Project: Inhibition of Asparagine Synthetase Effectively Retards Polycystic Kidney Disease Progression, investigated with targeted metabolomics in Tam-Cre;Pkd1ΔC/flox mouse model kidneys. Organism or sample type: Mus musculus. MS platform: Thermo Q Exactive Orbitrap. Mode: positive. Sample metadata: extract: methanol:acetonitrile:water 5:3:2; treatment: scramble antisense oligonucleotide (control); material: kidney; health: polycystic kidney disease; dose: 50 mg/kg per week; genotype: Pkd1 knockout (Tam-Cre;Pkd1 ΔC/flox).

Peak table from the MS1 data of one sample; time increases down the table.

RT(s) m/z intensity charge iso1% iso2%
225 86.080 3.2e5 - - -
225 125.071 3.0e5 - - -
225 129.066 2.8e5 - - -
225 115.050 2.8e5 - - -
225 88.076 2.2e5 - - -
225 142.098 1.3e5 - - -
225 127.087 9.7e4 - - -
225 85.078 6.7e4 - - -
225 90.977 1.2e6 - - -
225 217.105 2.2e5 - - -
225 299.110 1.8e5 - - -
225 87.055 9.8e4 - - -
225 229.141 7.1e4 - - -
225 393.298 5.9e5 1 25 -
225 558.486 2.6e5 - - -
225 536.504 1.9e5 1 44 -
225 772.025 8.0e4 - - -
225 520.694 7.5e4 3 84 -
225 522.346 7.4e4 - - -
225 426.218 2.2e5 - - -
225 448.291 1.4e5 - - -
225 216.923 1.2e5 - - -
225 770.047 7.8e4 - - -
226 158.964 5.8e5 - - -
226 750.543 5.0e5 - - -
226 362.926 4.6e5 - - -
226 294.939 3.0e5 - - -
226 430.914 3.0e5 - - -
226 746.510 2.2e5 1 46 -
226 243.942 1.8e5 - - -
226 812.520 1.6e5 1 53 -
226 498.901 1.4e5 - - -
226 141.102 1.3e5 - - -
226 748.036 1.3e5 - - -
226 371.163 1.3e5 - - -
226 750.012 1.2e5 - - -
226 261.131 9.0e4 - - -
226 824.537 7.1e4 - - -
226 90.977 1.5e6 - - -
226 830.569 1.3e6 1 52 -
